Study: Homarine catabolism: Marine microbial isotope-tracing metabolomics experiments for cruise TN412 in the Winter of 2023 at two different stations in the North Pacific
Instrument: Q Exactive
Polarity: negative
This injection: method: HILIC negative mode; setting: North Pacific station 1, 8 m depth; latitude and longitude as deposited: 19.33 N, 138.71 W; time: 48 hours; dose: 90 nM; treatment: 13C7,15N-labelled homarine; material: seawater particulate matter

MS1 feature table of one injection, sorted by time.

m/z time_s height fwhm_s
182.955 1290 2.9e4 18
150.959 1291 3.2e4 25
194.952 1291 3.0e4 11
171.067 1292 3.2e4 6
105.045 1293 4.4e4 10
134.035 1293 3.7e4 9
90.009 1293 3.5e4 16
123.901 1294 3.1e4 26
127.039 1295 2.8e4 11
87.019 1297 2.7e4 10
121.051 1297 2.5e4 11
249.971 1298 4.7e4 113
212.017 1298 3.7e4 32
99.044 1298 2.2e4 9
103.039 1299 2.3e4 10
107.049 1300 2.7e4 9
61.017 1300 1.8e5 7
256.236 1300 2.5e4 9
283.630 1301 3.1e4 8
118.926 1303 2.1e4 7
99.925 1304 3.3e4 42
95.979 1304 3.3e4 14
142.962 1306 4.3e4 93
146.024 1307 4.7e4 26
337.907 1307 3.6e4 20
78.918 1307 2.5e4 6
199.170 1308 3.9e4 55
118.040 1308 2.8e4 15
192.976 1308 2.1e4 6
111.937 1309 3.5e4 11
149.962 1309 2.2e4 8
61.010 1310 3.3e4 10
164.983 1310 2.3e4 4
237.124 1311 3.8e4 53
61.008 1312 3.6e4 23
141.966 1316 3.5e4 48
115.003 1316 2.4e4 8
80.964 1317 2.8e5 12
192.972 1317 3.4e4 21
109.040 1318 2.2e5 6
136.051 1318 7.5e4 8
61.036 1318 6.6e4 20
95.979 1318 2.1e4 8
222.915 1318 4.3e4 92
200.911 1319 2.9e4 42
215.010 1319 2.5e4 7
212.950 1320 4.3e4 51
304.921 1320 2.3e4 7
61.002 1321 1.3e5 15
61.027 1321 6.2e4 15
283.629 1321 3.6e4 13
154.971 1322 3.0e4 7
116.959 1322 2.5e4 14
256.236 1323 2.3e4 29
61.017 1324 1.2e5 15
107.049 1324 2.8e4 24
182.955 1324 2.7e4 13
211.913 1324 2.2e4 5
194.952 1325 3.6e4 40
114.933 1325 3.3e4 72
122.035 1326 9.7e4 4
110.035 1326 4.5e4 9
114.935 1326 3.2e4 11
96.008 1326 2.8e4 11
238.892 1326 2.3e4 16
174.941 1327 2.5e4 8
322.919 1327 2.3e4 14
78.918 1328 3.4e4 20
171.067 1329 6.0e4 10
212.132 1329 4.2e4 93
212.018 1330 4.6e4 116
194.906 1330 3.7e4 39
134.985 1330 3.2e4 62
95.979 1330 2.3e4 9
80.011 1331 2.8e4 5
61.001 1332 2.8e5 12
122.035 1332 1.2e5 9
148.051 1332 1.0e5 13
118.040 1332 9.2e4 7
130.040 1332 9.1e4 15
92.024 1332 9.1e4 9
90.009 1332 6.3e4 10
157.051 1332 5.8e4 18
94.029 1333 3.4e4 15
81.045 1334 5.4e4 12
61.027 1335 5.9e4 40
123.894 1335 2.4e4 15
192.976 1335 3.1e4 28
61.036 1336 6.9e4 22
159.067 1336 4.7e4 12
71.013 1336 4.3e4 6
61.004 1336 3.8e4 13
84.008 1336 3.7e4 17
87.019 1336 3.0e4 8
238.892 1336 2.3e4 5
172.970 1337 6.2e4 79
250.948 1337 3.7e4 83
211.278 1337 3.2e4 34
272.924 1338 2.7e4 6
132.056 1339 1.9e5 17
145.051 1339 1.1e5 15
163.062 1339 1.1e5 7
121.051 1339 8.4e4 8
97.040 1339 5.5e4 8
175.062 1339 5.1e4 25
116.024 1339 4.4e4 8
162.959 1339 4.3e4 62
143.071 1340 3.4e4 80
212.876 1340 3.4e4 48
166.957 1342 2.5e4 12
146.024 1346 4.4e4 37
132.056 1347 2.1e5 4
61.017 1347 1.1e5 9
131.035 1347 4.3e4 7
108.019 1347 3.6e4 5
111.019 1347 3.0e4 6
113.035 1348 4.2e4 5
134.960 1348 3.2e4 46
94.029 1349 2.8e4 9
61.001 1350 2.8e5 10
182.955 1351 2.8e4 7
141.001 1352 7.9e4 21
123.846 1352 2.0e4 6
61.027 1353 6.6e4 50
322.919 1355 1.9e4 9
141.966 1356 4.0e4 17
187.062 1356 3.2e4 9
152.046 1356 3.2e4 13
61.017 1357 1.4e5 6
136.939 1358 3.3e4 9
98.966 1358 3.0e4 9
200.912 1358 2.5e4 12
81.045 1359 8.7e4 10
160.051 1359 2.8e4 9
132.056 1360 1.7e5 14
122.035 1360 1.1e5 11
156.939 1360 3.4e4 22
123.019 1360 2.8e4 9
123.887 1361 2.3e4 24
148.112 1362 3.7e4 41
61.005 1362 3.6e4 11
181.958 1362 2.2e4 6
165.041 1362 2.0e4 5
212.950 1363 3.4e4 33
186.078 1363 3.3e4 9
146.035 1363 3.2e4 11
61.036 1364 7.0e4 35
113.060 1364 2.4e4 9
96.056 1365 3.3e4 14
111.936 1366 3.2e4 43
114.933 1366 2.9e4 15
208.950 1366 2.8e4 10
165.019 1367 2.0e4 7
136.939 1369 2.3e4 7
154.959 1370 5.3e4 75
134.972 1370 4.5e4 64
89.013 1370 3.0e4 10
93.017 1370 2.8e4 10
91.039 1371 3.3e4 11
129.029 1371 2.8e4 7
200.911 1372 2.4e4 21
338.896 1372 2.4e4 8
146.024 1373 4.0e4 19
212.132 1374 3.6e4 57
107.049 1374 2.8e4 13
61.017 1375 1.4e5 9
154.972 1375 3.3e4 17
230.967 1375 2.7e4 9
136.948 1375 2.7e4 17
149.962 1376 3.3e4 9
110.043 1376 3.2e4 21
206.952 1377 1.0e5 40
134.960 1377 3.1e4 8
112.998 1378 4.1e4 19
250.948 1378 3.9e4 9
82.960 1378 2.9e4 11
181.958 1378 2.8e4 13
226.883 1378 2.8e4 13
160.909 1379 3.7e4 15
228.070 1379 3.7e4 18
212.876 1379 3.6e4 34
199.170 1379 3.4e4 17
158.016 1379 2.7e4 11
115.003 1379 2.6e4 19
109.941 1380 7.5e4 48
174.974 1380 5.0e4 119
157.011 1381 4.5e4 87
61.008 1381 2.9e4 9
89.013 1381 2.7e4 19
136.051 1382 2.1e5 25
168.960 1382 6.1e4 53
161.046 1382 5.6e4 7
67.029 1382 4.4e4 36
98.035 1382 3.6e4 6
110.024 1382 3.3e4 14
99.044 1382 2.6e4 14
148.961 1383 2.1e5 75
152.983 1383 1.6e5 62
120.971 1383 1.5e5 54
125.035 1383 9.3e4 9
207.953 1383 3.8e4 8
134.071 1383 3.1e4 9
113.060 1383 2.4e4 9
158.008 1384 2.2e5 97
156.908 1384 8.1e4 29
80.916 1384 5.5e4 9
98.966 1384 4.1e4 22
283.630 1384 3.5e4 56
101.035 1384 3.4e4 14
165.040 1384 2.5e4 14
157.086 1384 2.5e4 9
96.969 1385 1.7e5 50
118.008 1385 9.0e4 40
133.040 1385 3.8e4 13
189.078 1385 3.8e4 9
304.921 1385 2.2e4 9
172.062 1385 2.1e4 8
122.035 1386 1.9e5 16
107.043 1386 7.3e4 13
61.004 1386 5.8e4 9
151.039 1386 3.4e4 62
186.078 1386 2.9e4 9
93.018 1387 2.2e4 8
190.974 1387 1.3e5 34
192.963 1387 5.1e4 52
154.971 1387 3.7e4 30
208.941 1387 3.1e4 12
238.891 1387 2.0e4 9
172.976 1388 1.5e5 128
214.082 1389 9.9e4 6
133.984 1390 9.8e4 59
149.962 1390 3.8e4 14
75.993 1391 1.6e5 80
199.170 1391 2.6e4 12
136.939 1391 2.2e4 10
272.925 1392 5.5e4 38
191.975 1392 5.0e4 29
322.919 1393 4.7e4 38
210.974 1393 3.5e4 22
150.959 1393 3.5e4 35
134.981 1394 1.0e5 61
228.070 1395 3.9e4 10
222.930 1395 2.8e4 23
76.990 1396 1.8e5 103
256.947 1396 6.2e4 59
192.972 1396 4.7e4 59
173.977 1396 4.3e4 46
137.940 1397 8.6e4 18
122.035 1398 1.7e5 9
136.949 1398 4.1e4 19
208.950 1398 3.4e4 27
96.056 1398 3.0e4 10
338.896 1398 2.7e4 27
304.887 1398 2.2e4 10
207.953 1398 2.2e4 16
186.933 1399 2.7e4 12
228.933 1399 2.2e4 9
61.036 1401 5.3e4 8
274.909 1401 2.4e4 19
181.958 1401 2.3e4 12
174.965 1403 4.0e4 152
128.034 1403 2.3e4 17
188.954 1404 6.6e4 44
250.948 1404 2.3e4 19
91.029 1405 2.9e5 22
238.892 1405 4.0e4 17
283.630 1405 3.1e4 18
253.903 1405 3.1e4 9
239.949 1405 2.8e4 9
111.936 1405 2.6e4 7
205.073 1405 2.4e4 8
258.948 1405 2.3e4 8
190.073 1406 3.2e4 7
84.027 1406 2.4e4 10
61.005 1406 4.7e4 30
114.985 1406 2.9e4 25
82.960 1406 2.1e4 5
123.835 1406 2.1e4 7
61.027 1407 5.5e4 17
257.947 1407 2.7e4 10
134.960 1407 2.2e4 24
169.098 1408 4.3e4 47
192.976 1409 4.2e4 59
176.942 1409 3.5e4 18
265.910 1411 3.6e4 27
108.056 1411 3.4e4 9
228.070 1411 3.3e4 10
211.278 1411 2.8e4 17
107.037 1411 2.8e4 19
194.952 1411 2.3e4 9
238.949 1412 9.7e4 40
280.906 1412 6.1e4 25
346.877 1412 4.4e4 18
93.018 1412 2.5e4 9
172.062 1412 2.1e4 7
264.928 1413 3.3e4 7
159.030 1413 3.2e4 8
149.035 1413 3.0e4 16
123.879 1413 2.9e4 10
256.911 1414 5.3e4 19
226.882 1414 2.9e4 15
88.003 1414 2.8e4 4
248.922 1415 4.9e4 22
304.921 1415 4.4e4 24
237.124 1416 2.9e4 9
212.876 1416 2.6e4 25
259.920 1418 6.9e4 14
96.911 1418 3.8e4 18
269.918 1418 3.3e4 9
173.083 1421 4.2e4 6
143.070 1421 2.8e4 4
80.916 1422 3.0e5 4
97.040 1422 2.3e5 10
78.918 1422 2.0e5 4
96.987 1422 1.8e5 5
117.928 1422 1.8e5 4
90.009 1422 1.5e5 6
184.967 1422 1.1e5 5
114.933 1422 7.0e4 4
142.962 1422 4.5e4 16
148.112 1422 4.1e4 25
181.958 1422 3.7e4 15
141.066 1422 3.1e4 9
108.027 1422 2.7e4 7
300.894 1423 7.4e4 14
333.880 1423 6.8e4 11
362.876 1423 5.1e4 6
82.960 1423 4.4e4 16
407.870 1423 4.2e4 10
227.916 1423 3.8e4 12
199.170 1423 3.5e4 11
200.058 1423 3.0e4 6
99.044 1423 2.9e4 34
120.971 1424 1.6e5 41
61.027 1424 6.4e4 23
353.877 1424 5.5e4 12
325.892 1424 5.4e4 12
280.898 1424 4.1e4 12
228.070 1424 3.4e4 8
103.039 1424 2.8e4 6
135.067 1424 2.7e4 16
84.044 1424 2.7e4 9
212.876 1425 2.8e4 6
247.912 1426 5.4e4 20
395.862 1426 4.8e4 5
160.062 1426 3.2e4 12
239.923 1427 7.5e4 18
164.082 1427 3.5e4 13
418.867 1428 1.3e5 10
292.906 1428 7.7e4 9
398.870 1428 7.6e4 12
345.888 1428 6.1e4 18
346.888 1428 4.8e4 10
439.845 1428 4.3e4 12
399.870 1428 3.6e4 6
386.863 1428 3.5e4 7
78.958 1429 4.7e4 41
161.083 1429 3.4e4 12
215.010 1429 2.3e4 7
160.051 1430 1.6e5 24
165.041 1430 8.2e4 15
459.842 1430 7.8e4 5
451.853 1430 7.3e4 10
590.804 1430 7.0e4 7
311.892 1430 5.8e4 8
406.858 1430 5.5e4 11
394.851 1430 5.3e4 14
114.985 1430 3.4e4 9
537.822 1431 7.8e4 6
484.838 1431 7.6e4 13
512.823 1431 7.2e4 4
504.835 1431 6.1e4 9
168.077 1431 5.7e4 15
337.889 1431 4.7e4 14
61.009 1431 4.0e4 7
133.059 1431 3.8e4 19
208.073 1431 3.4e4 7
450.842 1432 7.0e4 8
417.857 1432 7.0e4 6
397.859 1432 5.6e4 10
557.817 1432 4.8e4 9
337.390 1432 4.4e4 8
96.044 1432 3.1e4 11
443.355 1432 3.1e4 6
232.084 1433 4.8e4 11
390.372 1433 4.7e4 7
173.083 1433 4.7e4 7
163.051 1433 4.5e4 7
188.057 1433 4.1e4 17
94.004 1434 1.2e5 18
180.041 1434 7.9e4 8
112.051 1434 7.0e4 8
171.138 1434 6.7e4 18
364.874 1434 6.5e4 19
115.050 1434 4.9e4 23
199.062 1434 4.0e4 9
112.014 1434 3.9e4 9
96.027 1434 3.9e4 6
147.056 1434 3.7e4 7
114.019 1435 2.1e5 21
